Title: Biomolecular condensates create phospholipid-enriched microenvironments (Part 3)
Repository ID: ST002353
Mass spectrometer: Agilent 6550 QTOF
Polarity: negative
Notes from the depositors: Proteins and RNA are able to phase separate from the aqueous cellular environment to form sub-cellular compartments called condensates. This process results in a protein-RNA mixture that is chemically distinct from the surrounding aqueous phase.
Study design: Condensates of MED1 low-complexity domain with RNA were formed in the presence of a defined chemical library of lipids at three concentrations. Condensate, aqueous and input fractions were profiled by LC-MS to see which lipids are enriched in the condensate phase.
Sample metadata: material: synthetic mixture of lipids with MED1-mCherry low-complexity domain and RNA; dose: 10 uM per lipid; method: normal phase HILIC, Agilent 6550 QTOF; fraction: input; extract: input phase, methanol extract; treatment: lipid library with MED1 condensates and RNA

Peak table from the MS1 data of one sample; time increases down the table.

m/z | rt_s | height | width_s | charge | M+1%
231.002 | 545 | 8.8e3 | 14 | - | -
385.005 | 545 | 8.7e3 | 24 | - | -
267.233 | 545 | 7.8e3 | 22 | - | -
415.019 | 545 | 7.1e3 | 12 | - | -
41.998 | 545 | 7.0e3 | 21 | - | -
384.014 | 545 | 6.5e3 | 5 | - | -
272.016 | 545 | 6.3e3 | 7 | - | -
323.022 | 546 | 4.3e4 | 56 | 1 | 32
639.091 | 546 | 3.5e4 | 9 | - | -
173.958 | 546 | 2.7e4 | 72 | - | -
253.914 | 546 | 2.3e4 | 22 | - | -
374.898 | 546 | 2.2e4 | 22 | - | -
302.011 | 546 | 1.2e4 | 22 | - | -
216.995 | 546 | 1.0e4 | 6 | - | -
444.978 | 546 | 1.0e4 | 13 | - | -
284.941 | 546 | 8.8e3 | 17 | - | -
337.205 | 546 | 8.7e3 | 9 | - | -
548.956 | 546 | 8.6e3 | 5 | - | -
435.003 | 546 | 8.5e3 | 8 | - | -
386.955 | 546 | 7.1e3 | 6 | - | -
471.006 | 546 | 6.8e3 | 7 | - | -
370.985 | 547 | 2.9e4 | 9 | - | -
275.050 | 547 | 2.5e4 | 23 | - | -
716.998 | 547 | 2.1e4 | 10 | 1 | 45
699.010 | 547 | 1.8e4 | 10 | 1 | 56
419.033 | 547 | 1.7e4 | 42 | - | -
202.946 | 547 | 1.5e4 | 24 | - | -
641.085 | 547 | 1.4e4 | 5 | - | -
528.955 | 547 | 1.3e4 | 8 | - | -
370.057 | 547 | 1.2e4 | 23 | - | -
384.960 | 547 | 1.1e4 | 10 | - | -
192.911 | 547 | 1.1e4 | 24 | - | -
413.021 | 547 | 1.1e4 | 21 | - | -
304.016 | 547 | 9.8e3 | 9 | - | -
610.068 | 547 | 9.8e3 | 7 | - | -
530.952 | 547 | 7.6e3 | 4 | - | -
197.019 | 547 | 6.9e3 | 8 | - | -
318.010 | 547 | 6.9e3 | 10 | - | -
1103.070 | 547 | 6.6e3 | 4 | - | -
215.013 | 548 | 2.1e4 | 52 | - | -
392.015 | 548 | 1.8e4 | 27 | - | -
218.945 | 548 | 1.6e4 | 20 | - | -
753.062 | 548 | 1.2e4 | 8 | - | -
755.056 | 548 | 1.0e4 | 8 | - | -
520.973 | 548 | 8.6e3 | 7 | - | -
469.014 | 548 | 8.5e3 | 20 | - | -
269.003 | 548 | 8.3e3 | 18 | - | -
273.008 | 548 | 7.7e3 | 7 | - | -
425.005 | 548 | 7.5e3 | 5 | - | -
429.016 | 548 | 7.4e3 | 21 | - | -
139.014 | 548 | 7.3e3 | 11 | - | -
617.049 | 548 | 7.2e3 | 7 | - | -
475.016 | 548 | 6.9e3 | 19 | - | -
365.013 | 548 | 6.6e3 | 7 | - | -
351.049 | 549 | 4.2e4 | 24 | - | -
224.137 | 549 | 4.2e4 | 158 | - | -
369.060 | 549 | 3.4e4 | 23 | - | -
435.082 | 549 | 1.6e4 | 55 | - | -
338.011 | 549 | 1.3e4 | 18 | - | -
309.002 | 549 | 1.3e4 | 34 | - | -
205.024 | 549 | 1.0e4 | 10 | - | -
655.420 | 549 | 9.1e3 | 22 | - | -
890.963 | 549 | 8.6e3 | 8 | - | -
892.961 | 549 | 8.0e3 | 7 | - | -
186.974 | 550 | 3.7e4 | 79 | - | -
247.057 | 550 | 3.4e4 | 11 | - | -
325.181 | 550 | 2.2e4 | 64 | - | -
269.139 | 550 | 1.8e4 | 68 | - | -
352.048 | 550 | 1.6e4 | 20 | - | -
333.032 | 550 | 1.6e4 | 20 | - | -
272.929 | 550 | 1.3e4 | 20 | - | -
294.091 | 550 | 1.1e4 | 23 | - | -
334.020 | 550 | 1.0e4 | 24 | - | -
440.872 | 550 | 9.1e3 | 6 | - | -
285.995 | 550 | 8.6e3 | 18 | - | -
212.979 | 550 | 8.6e3 | 11 | - | -
558.925 | 550 | 8.0e3 | 7 | - | -
431.010 | 550 | 7.9e3 | 13 | - | -
447.019 | 550 | 7.8e3 | 18 | - | -
491.016 | 550 | 7.3e3 | 20 | - | -
295.022 | 550 | 7.2e3 | 6 | - | -
299.010 | 550 | 7.2e3 | 11 | - | -
433.010 | 550 | 7.0e3 | 16 | - | -
294.943 | 551 | 1.8e4 | 69 | - | -
317.034 | 551 | 1.6e4 | 24 | - | -
323.524 | 551 | 1.6e4 | 26 | - | -
101.061 | 551 | 1.4e4 | 64 | - | -
281.102 | 551 | 1.4e4 | 62 | - | -
231.175 | 551 | 1.2e4 | 26 | - | -
276.932 | 551 | 1.2e4 | 22 | - | -
306.908 | 551 | 1.1e4 | 23 | - | -
358.054 | 551 | 1.1e4 | 22 | - | -
620.927 | 551 | 1.1e4 | 5 | - | -
455.008 | 551 | 1.0e4 | 21 | - | -
598.946 | 551 | 9.6e3 | 7 | - | -
380.906 | 551 | 8.8e3 | 12 | - | -
287.954 | 551 | 8.6e3 | 23 | - | -
395.244 | 551 | 7.8e3 | 19 | - | -
297.160 | 551 | 7.8e3 | 21 | - | -
268.014 | 551 | 7.4e3 | 21 | - | -
260.920 | 551 | 7.2e3 | 7 | - | -
537.018 | 551 | 7.0e3 | 9 | - | -
154.948 | 552 | 3.4e4 | 94 | - | -
195.906 | 552 | 3.0e4 | 63 | - | -
335.902 | 552 | 2.7e4 | 11 | - | -
248.081 | 552 | 1.8e4 | 22 | - | -
349.919 | 552 | 1.6e4 | 11 | - | -
304.077 | 552 | 1.4e4 | 12 | - | -
227.092 | 552 | 9.8e3 | 22 | - | -
346.011 | 552 | 9.5e3 | 19 | - | -
324.918 | 552 | 9.4e3 | 22 | - | -
257.925 | 552 | 9.2e3 | 15 | - | -
266.024 | 552 | 8.6e3 | 21 | - | -
248.023 | 552 | 7.9e3 | 17 | - | -
459.007 | 552 | 7.8e3 | 10 | - | -
448.026 | 552 | 7.2e3 | 21 | - | -
453.011 | 552 | 6.5e3 | 8 | - | -
220.006 | 552 | 6.5e3 | 5 | - | -
258.921 | 553 | 4.0e4 | 19 | - | -
145.040 | 553 | 3.9e4 | 12 | - | -
387.023 | 553 | 2.9e4 | 35 | - | -
304.115 | 553 | 2.5e4 | 35 | - | -
287.088 | 553 | 2.3e4 | 11 | - | -
260.088 | 553 | 2.1e4 | 7 | - | -
396.865 | 553 | 2.0e4 | 8 | - | -
454.001 | 553 | 2.0e4 | 22 | - | -
419.173 | 553 | 1.9e4 | 64 | - | -
290.003 | 553 | 1.8e4 | 14 | - | -
247.170 | 553 | 1.6e4 | 26 | - | -
201.051 | 553 | 1.4e4 | 7 | - | -
353.209 | 553 | 1.3e4 | 8 | - | -
343.014 | 553 | 1.2e4 | 24 | - | -
126.092 | 553 | 1.2e4 | 9 | - | -
308.188 | 553 | 1.2e4 | 25 | - | -
314.925 | 553 | 9.8e3 | 5 | - | -
251.094 | 553 | 9.6e3 | 23 | - | -
259.921 | 553 | 8.7e3 | 6 | - | -
289.006 | 553 | 8.0e3 | 19 | - | -
327.180 | 553 | 6.4e3 | 5 | - | -
208.934 | 554 | 3.9e4 | 7 | - | -
331.027 | 554 | 3.7e4 | 8 | - | -
352.216 | 554 | 3.3e4 | 84 | - | -
313.062 | 554 | 3.0e4 | 12 | - | -
345.042 | 554 | 2.5e4 | 13 | - | -
306.962 | 554 | 2.4e4 | 68 | - | -
493.072 | 554 | 2.3e4 | 5 | - | -
430.835 | 554 | 2.0e4 | 7 | - | -
210.932 | 554 | 1.9e4 | 6 | - | -
474.842 | 554 | 1.8e4 | 6 | - | -
337.041 | 554 | 1.7e4 | 20 | - | -
116.036 | 554 | 1.6e4 | 25 | - | -
497.152 | 554 | 1.6e4 | 6 | - | -
467.140 | 554 | 1.5e4 | 6 | - | -
352.859 | 554 | 1.5e4 | 9 | - | -
345.146 | 554 | 1.4e4 | 7 | - | -
272.885 | 554 | 1.4e4 | 22 | - | -
327.032 | 554 | 1.3e4 | 13 | - | -
299.967 | 554 | 1.2e4 | 26 | - | -
295.157 | 554 | 1.2e4 | 25 | - | -
215.067 | 554 | 1.1e4 | 7 | - | -
199.098 | 554 | 1.1e4 | 23 | - | -
332.024 | 554 | 1.1e4 | 11 | - | -
473.020 | 554 | 8.9e3 | 11 | - | -
132.924 | 556 | 4.0e4 | 165 | - | -
229.073 | 556 | 3.7e4 | 6 | - | -
487.047 | 558 | 2.6e4 | 6 | - | -
653.108 | 563 | 3.2e4 | 7 | - | -
406.702 | 564 | 3.6e4 | 8 | - | -
303.425 | 564 | 2.8e4 | 7 | - | -
589.160 | 570 | 3.6e4 | 8 | - | -
234.158 | 572 | 2.6e4 | 38 | - | -
217.083 | 573 | 2.6e4 | 6 | - | -
619.171 | 575 | 2.8e4 | 14 | - | -
360.039 | 575 | 2.8e4 | 11 | - | -
417.072 | 576 | 2.7e4 | 38 | - | -
269.248 | 576 | 2.7e4 | 16 | - | -
138.986 | 576 | 2.2e4 | 15 | - | -
154.948 | 576 | 2.1e4 | 14 | - | -
199.171 | 576 | 2.1e4 | 13 | - | -
123.044 | 577 | 2.8e4 | 9 | - | -
94.994 | 577 | 2.3e4 | 15 | - | -
252.915 | 577 | 2.2e4 | 10 | - | -
141.017 | 577 | 2.0e4 | 9 | - | -
473.030 | 577 | 2.0e4 | 7 | - | -
323.021 | 578 | 2.4e4 | 10 | - | -
207.139 | 578 | 2.3e4 | 15 | - | -
160.025 | 578 | 1.6e4 | 7 | - | -
247.094 | 579 | 4.1e4 | 14 | - | -
174.041 | 579 | 2.7e4 | 12 | - | -
373.009 | 579 | 2.3e4 | 10 | - | -
190.035 | 579 | 2.2e4 | 11 | - | -
176.935 | 579 | 2.2e4 | 10 | - | -
241.217 | 579 | 2.0e4 | 12 | - | -
145.540 | 579 | 1.9e4 | 6 | - | -
379.252 | 579 | 1.9e4 | 9 | - | -
351.220 | 579 | 1.9e4 | 9 | - | -
175.938 | 579 | 1.9e4 | 8 | - | -
487.043 | 579 | 1.8e4 | 5 | - | -
387.021 | 579 | 1.7e4 | 8 | - | -
194.990 | 579 | 1.7e4 | 7 | - | -
